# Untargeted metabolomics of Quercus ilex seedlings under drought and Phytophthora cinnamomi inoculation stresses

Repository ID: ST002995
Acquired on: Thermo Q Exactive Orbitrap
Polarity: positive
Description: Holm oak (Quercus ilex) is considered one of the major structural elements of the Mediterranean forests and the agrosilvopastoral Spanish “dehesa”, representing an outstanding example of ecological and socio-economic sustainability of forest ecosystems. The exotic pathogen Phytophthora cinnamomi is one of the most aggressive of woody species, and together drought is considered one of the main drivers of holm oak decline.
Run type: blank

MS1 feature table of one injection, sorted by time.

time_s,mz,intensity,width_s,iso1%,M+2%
791,202.970,1.4e6,8,-,-
791,201.987,1.2e6,14,-,-
791,119.982,1.1e6,5,-,-
791,186.994,9.6e5,13,-,-
791,190.979,6.9e5,8,-,-
791,114.091,6.6e5,23,-,-
791,249.184,4.8e5,3,-,-
791,146.974,4.4e5,3,-,-
791,72.081,3.5e5,4,-,-
791,228.945,1.8e6,8,-,-
791,177.957,1.5e6,14,-,-
791,168.947,1.1e6,9,-,-
791,328.899,7.6e5,7,-,-
791,326.903,7.2e5,6,-,-
791,314.887,6.0e5,8,-,-
791,288.916,5.4e5,8,-,-
791,165.985,5.3e5,7,-,-
791,237.946,3.6e5,5,-,-
791,233.950,1.1e6,5,-,-
791,207.001,9.9e5,9,-,-
791,156.042,8.6e5,7,-,-
791,192.979,6.2e5,12,-,-
791,194.921,5.6e5,6,-,-
791,279.910,5.3e5,4,-,-
791,146.948,4.6e5,5,-,-
791,208.900,4.6e5,5,-,-
791,169.960,4.3e5,7,-,-
791,295.106,3.9e5,2,-,-
792,354.908,1.3e6,8,-,-
792,204.969,1.1e6,8,-,-
792,290.900,6.9e5,15,-,-
792,358.903,6.7e5,6,-,-
792,109.959,4.8e5,7,-,-
792,201.924,4.3e5,4,-,-
792,178.975,1.3e6,8,-,-
792,160.960,1.2e6,8,-,-
792,108.926,7.7e5,9,-,-
792,84.081,6.7e5,7,-,-
792,76.047,6.6e5,29,-,-
792,194.980,5.4e5,7,-,-
792,215.125,4.2e5,2,-,-
792,247.929,4.1e5,4,-,-
792,202.979,3.8e5,4,-,-
792,98.959,1.4e6,8,-,-
792,105.963,1.0e6,9,-,-
792,162.958,8.4e5,8,-,-
792,107.960,8.0e5,8,-,-
792,202.987,6.9e5,14,-,-
792,338.897,5.3e5,9,-,-
792,188.991,4.4e5,5,-,-
792,414.269,3.6e5,2,-,-
792,116.373,3.4e5,3,-,-
793,174.982,8.7e5,8,-,-
793,298.960,1.7e6,13,-,-
793,172.987,1.0e6,7,-,-
793,128.989,6.4e5,10,-,-
793,227.948,4.4e5,5,-,-
793,402.858,3.8e5,4,-,-
793,171.989,3.0e5,4,-,-
793,184.977,1.0e6,8,-,-
793,192.924,9.8e5,7,-,-
793,209.000,6.0e5,7,-,-
793,235.947,5.4e5,6,-,-
793,374.919,5.4e5,4,-,-
793,196.952,5.0e5,3,-,-
793,76.076,3.6e5,4,-,-
794,218.994,1.8e6,13,-,-
794,370.923,1.3e6,6,-,-
794,242.925,1.3e6,12,-,-
794,398.928,8.9e5,5,-,-
794,117.982,8.7e5,16,-,-
794,182.936,8.3e5,18,-,-
794,152.950,7.8e5,10,-,-
794,277.021,7.7e5,7,-,-
794,167.982,7.6e5,7,-,-
794,292.908,7.1e5,7,-,-
794,172.971,6.7e5,3,-,-
794,294.904,4.9e5,5,-,-
794,110.923,4.9e5,7,-,-
794,234.972,4.6e5,5,-,-
794,193.974,4.2e5,4,-,-
794,169.984,3.4e5,6,-,-
794,303.072,3.4e5,2,-,-
794,426.891,2.9e5,2,-,-
794,112.922,2.8e5,3,-,-
794,116.143,2.6e5,1,-,-
794,160.953,2.5e5,7,-,-
794,214.999,1.7e6,14,-,-
794,258.026,1.7e6,4,-,-
794,243.972,1.0e6,3,-,-
794,372.920,8.9e5,8,-,-
794,182.973,7.9e5,14,-,-
794,275.999,7.0e5,5,-,-
794,266.998,6.7e5,4,-,-
794,424.892,5.0e5,3,-,-
794,155.039,4.8e5,3,-,-
794,234.958,4.5e5,4,-,-
794,123.975,4.0e5,3,-,-
794,438.911,3.7e5,3,-,-
794,167.963,3.4e5,2,-,-
794,296.903,3.2e5,2,-,-
794,252.972,3.0e5,2,-,-
794,83.085,2.7e5,7,-,-
794,246.989,1.4e6,18,-,-
794,414.944,8.9e5,3,-,-
794,119.982,8.4e5,2,-,-
794,172.987,8.1e5,2,-,-
794,220.992,7.6e5,3,-,-
794,166.946,7.5e5,6,-,-
794,206.903,6.9e5,8,-,-
794,253.018,5.2e5,3,-,-
794,244.010,5.0e5,3,-,-
794,215.959,5.0e5,10,-,-
794,207.017,4.5e5,7,-,-
794,352.974,4.3e5,3,-,-
794,440.907,4.0e5,2,-,-
794,127.073,3.8e5,3,-,-
794,450.900,3.4e5,4,-,-
794,169.980,3.3e5,1,-,-
794,139.924,2.7e5,2,-,-
794,277.994,2.5e5,2,-,-
795,244.994,1.7e6,3,-,-
795,202.984,1.3e6,4,-,-
795,320.948,8.5e5,3,-,-
795,422.895,5.9e5,4,-,-
795,208.991,5.6e5,2,-,-
795,466.916,5.5e5,3,-,-
795,194.975,4.5e5,4,-,-
795,147.952,2.9e5,7,-,-
795,360.895,2.8e5,1,-,-
795,164.946,1.8e6,4,-,-
795,166.002,1.8e6,4,-,-
795,229.014,8.5e5,3,-,-
795,132.920,5.2e5,5,-,-
795,171.950,4.9e5,4,-,-
795,220.951,4.6e5,8,-,-
795,198.028,3.9e5,3,-,-
795,140.980,3.8e5,3,-,-
795,134.980,2.9e5,4,-,-
795,482.932,2.8e5,3,-,-
795,182.963,7.9e5,3,-,-
795,133.976,6.5e5,3,-,-
795,196.988,3.3e5,3,-,-
795,247.016,1.4e6,3,-,-
795,238.956,3.7e5,3,-,-
795,223.990,3.6e5,2,-,-
795,240.953,3.2e5,2,-,-
795,241.962,2.6e5,2,-,-
796,156.954,1.8e6,3,-,-
796,138.983,1.4e6,4,-,-
796,280.940,7.6e5,3,-,-
796,312.966,5.9e5,2,-,-
796,171.009,5.4e5,4,-,-
796,165.956,4.6e5,3,-,-
796,106.957,4.5e5,3,-,-
796,302.922,3.8e5,2,-,-
796,242.994,3.3e5,3,-,-
796,368.872,3.2e5,1,-,-
796,163.956,2.3e5,2,-,-
796,232.896,2.3e5,2,-,-
796,154.955,7.1e5,3,-,-
796,230.897,5.2e5,3,-,-
796,228.900,4.3e5,3,-,-
796,97.005,2.6e5,1,-,-
796,256.889,3.7e5,4,-,-
796,249.016,3.1e5,2,-,-
796,222.970,2.1e5,2,-,-
797,262.907,2.4e5,3,-,-
797,182.902,1.4e6,9,-,-
797,354.866,3.4e5,7,-,-
797,172.987,3.7e5,4,-,-
797,100.958,3.5e5,2,-,-
797,272.952,2.1e5,4,-,-
798,227.956,1.2e6,10,-,-
798,218.956,1.2e6,9,-,-
798,322.926,4.0e5,13,-,-
798,159.016,2.8e5,2,-,-
798,247.012,2.5e5,5,-,-
798,402.857,2.1e5,3,-,-
798,229.952,5.1e5,11,-,-
798,123.080,3.5e5,25,-,-
798,181.903,2.8e5,7,-,-
798,322.881,2.7e5,3,-,-
798,452.843,2.3e5,4,-,-
798,197.011,2.1e5,4,-,-
798,162.991,1.9e6,13,-,-
798,192.008,1.7e6,7,-,-
798,146.003,3.2e5,8,-,-
798,167.031,3.1e5,10,-,-
798,210.898,2.4e5,8,-,-
798,282.983,2.3e5,6,-,-
798,193.008,2.3e5,2,-,-
799,107.028,1.1e6,10,-,-
799,233.000,1.0e6,9,-,-
799,270.955,7.0e5,9,-,-
799,126.981,6.8e5,7,-,-
799,219.021,6.7e5,6,-,-
799,225.956,6.2e5,13,-,-
799,284.906,5.7e5,7,-,-
799,234.907,5.6e5,15,-,-
799,364.911,5.2e5,7,-,-
799,257.959,4.6e5,9,-,-
799,232.935,4.6e5,14,-,-
799,157.978,4.3e5,15,-,-
799,292.897,3.8e5,6,-,-
799,143.999,3.4e5,8,-,-
799,284.971,2.9e5,6,-,-
799,231.047,2.7e5,7,-,-
799,252.945,2.6e5,4,-,-
799,195.930,2.5e5,6,-,-
799,286.902,2.5e5,5,-,-
799,113.977,2.1e5,4,-,-
799,298.951,2.0e5,10,-,-
799,159.982,1.6e6,8,-,-
799,430.861,6.2e5,8,-,-
799,217.032,4.2e5,13,-,-
799,100.958,2.9e5,3,-,-
799,160.982,2.7e5,4,-,-
799,397.877,2.7e5,9,-,-
799,173.961,2.3e5,15,-,-
799,243.979,2.2e5,7,-,-
799,219.026,1.9e5,3,-,-
799,211.953,3.4e5,9,-,-
799,171.979,2.7e5,7,-,-
799,118.974,2.5e5,14,-,-
799,324.923,2.4e5,3,-,-
799,388.877,1.9e5,5,-,-
800,332.884,1.0e6,10,-,-
800,350.922,2.1e5,5,-,-
800,294.896,2.4e5,6,-,-
800,217.068,6.4e5,7,-,-
800,180.028,4.8e5,8,-,-
800,148.002,3.8e5,11,-,-
800,231.011,2.9e5,15,-,-
800,229.068,2.4e5,6,-,-
800,171.026,2.4e5,6,-,-
800,355.893,2.3e5,7,-,-
800,99.988,2.2e5,15,-,-
801,184.929,9.6e5,15,-,-
801,146.974,6.6e5,15,-,-
801,179.000,4.6e5,10,-,-
801,128.979,3.5e5,10,-,-
801,146.980,2.8e5,9,-,-
801,163.983,2.5e5,5,-,-
801,234.931,2.4e5,10,-,-
801,303.922,2.4e5,8,-,-
801,196.012,1.9e5,5,-,-
801,160.990,8.5e5,12,-,-
801,183.027,3.7e5,7,-,-
801,416.872,3.6e5,13,-,-
801,345.905,2.6e5,9,-,-
801,250.956,2.3e5,23,-,-
801,127.075,2.3e5,6,-,-
802,198.007,3.8e5,12,-,-
802,80.973,3.4e5,55,-,-
802,160.005,1.9e6,13,-,-
802,141.002,1.0e6,22,-,-
802,282.906,8.2e5,11,-,-
802,218.984,6.5e5,21,-,-
802,398.862,6.1e5,12,-,-
802,209.153,5.5e5,35,-,-
802,128.070,4.0e5,25,-,-
802,467.808,3.3e5,15,-,-
802,175.988,3.0e5,19,-,-
802,227.974,2.4e5,18,-,-
802,279.903,2.3e5,22,-,-
802,172.988,2.3e5,13,-,-
802,88.968,9.7e5,16,-,-
802,346.891,8.2e5,11,-,-
802,236.984,4.9e5,12,-,-
802,245.985,4.8e5,18,-,-
802,348.857,4.3e5,11,-,-
802,284.944,3.5e5,13,-,-
802,251.909,2.7e5,11,-,-
802,126.042,3.5e5,14,-,-
802,239.978,2.9e5,14,-,-
802,205.122,2.6e5,23,-,-
802,133.959,2.0e5,11,-,-
802,149.096,1.9e5,4,-,-
803,87.960,4.6e5,19,-,-
803,230.935,1.5e6,16,-,-
803,207.138,7.3e5,47,-,-
803,179.070,5.8e5,41,-,-
803,209.081,4.3e5,27,-,-
803,117.991,2.4e5,13,-,-
803,293.925,1.9e5,7,-,-
803,239.935,1.9e5,4,-,-
803,194.007,2.0e6,14,-,-
803,191.143,1.2e6,31,16,-
803,141.054,6.3e5,36,-,-
803,120.994,6.2e5,11,-,-
803,189.127,4.9e5,36,-,-
803,210.097,4.1e5,21,-,-
803,245.979,3.4e5,9,-,-
803,375.851,2.8e5,12,-,-
804,190.989,1.0e6,22,-,-
804,237.983,5.1e5,16,-,-
804,163.983,4.4e5,7,-,-
804,103.955,4.0e5,33,-,-
804,197.003,3.9e5,14,-,-
804,86.952,9.3e5,18,-,-
804,198.097,6.3e5,18,-,-
804,294.919,5.2e5,13,-,-
804,100.932,3.3e5,33,-,-
804,163.969,5.0e5,31,-,-
804,163.969,4.3e5,8,-,-
805,213.952,9.7e5,17,-,-
805,379.875,9.4e5,15,-,-
805,210.018,7.7e5,17,-,-
805,185.937,4.0e5,24,-,-
805,464.813,3.9e5,13,-,-
805,323.880,3.6e5,16,-,-
805,412.841,2.0e5,10,-,-
805,183.921,5.3e5,25,-,-
805,147.084,5.3e5,62,-,-
805,259.958,2.2e5,22,-,-
805,360.870,1.9e5,18,-,-
805,145.086,3.9e5,27,-,-
806,180.086,9.3e5,31,-,-
806,182.102,9.1e5,25,-,-
806,202.940,3.7e5,22,-,-
806,271.909,3.3e5,25,-,-
806,240.976,3.2e5,13,-,-
806,249.872,3.2e5,38,-,-
806,137.990,2.6e5,14,-,-
806,164.977,1.6e6,32,-,-
806,121.101,3.2e5,36,-,-
806,223.997,2.8e5,18,-,-
806,384.846,2.2e5,20,-,-
807,181.122,2.6e5,22,-,-
807,530.764,2.5e5,22,-,-
807,216.948,2.4e5,11,-,-
808,198.909,5.4e5,28,-,-
808,272.903,2.5e5,39,-,-
808,183.138,2.0e5,26,-,-
808,167.106,6.5e5,46,-,-
808,165.981,7.0e5,30,-,-
808,159.065,5.0e5,42,-,-
808,127.075,3.0e5,48,-,-
809,111.023,1.4e6,6,-,-
809,332.875,2.9e5,22,-,-
809,169.990,2.3e5,14,-,-
809,167.963,2.1e5,27,-,-
809,370.880,3.1e5,28,-,-
810,117.971,8.0e5,32,-,-
810,98.987,5.5e5,6,-,-
810,163.971,5.2e5,4,-,-
810,311.936,2.4e5,23,-,-
810,225.148,2.0e5,35,-,-
810,596.714,2.0e5,48,-,-
810,206.953,8.6e5,53,-,-
810,233.958,6.8e5,26,-,-
811,102.947,3.5e5,29,-,-
812,146.053,5.0e5,61,-,-
812,149.034,2.0e5,8,-,-
812,347.849,8.9e5,62,-,-
813,148.976,3.7e5,8,-,-
813,259.964,3.2e5,42,-,-
813,105.964,2.2e5,26,-,-
813,179.992,5.5e5,35,-,-
813,165.975,2.7e5,70,-,-
813,175.997,2.7e5,36,-,-
813,186.012,2.0e5,51,-,-
814,162.991,7.7e5,1,-,-
814,185.012,2.1e5,56,-,-
814,163.983,4.1e5,4,-,-
815,299.909,2.1e5,31,-,-
815,127.035,1.9e5,3,-,-
816,133.966,9.7e5,37,-,-
816,163.983,3.6e5,9,-,-
816,158.963,3.5e5,5,-,-
817,163.987,2.9e5,3,-,-
817,115.039,1.0e6,70,-,-
818,227.932,5.5e5,52,-,-
818,290.914,1.9e5,51,-,-
818,327.904,3.6e5,30,-,-
820,160.016,2.4e5,60,-,-
820,142.949,2.1e5,2,-,-
820,129.955,2.0e5,46,-,-
821,190.989,5.3e5,6,-,-
821,247.938,1.0e6,57,-,-
823,216.919,3.3e5,47,-,-
824,120.981,9.4e5,52,-,-
825,182.991,2.5e5,36,-,-
829,163.985,2.5e5,13,-,-
834,163.984,2.3e5,4,-,-
835,163.971,2.4e5,7,-,-
843,130.965,3.2e5,4,-,-
846,130.965,3.5e5,4,-,-
846,163.971,2.1e5,3,-,-
846,163.984,2.1e5,12,-,-
849,125.986,8.2e5,4,-,-
851,130.965,3.4e5,4,-,-
853,125.986,7.8e5,3,-,-
854,130.965,3.4e5,3,-,-
857,125.986,8.6e5,4,-,-
859,116.986,2.0e6,3,-,-
862,120.981,9.1e5,8,-,-
863,116.986,1.9e6,4,-,-
863,130.965,3.1e5,5,-,-
865,125.986,1.0e6,8,-,-
867,98.981,3.7e5,19,-,-
869,116.986,2.0e6,2,-,-
870,130.965,2.9e5,18,-,-
873,120.981,7.5e5,6,-,-
878,98.988,2.0e5,6,-,-
878,120.981,6.8e5,2,-,-
879,129.054,1.9e6,6,-,-
882,120.981,7.5e5,7,-,-
886,129.054,1.8e6,1,-,-
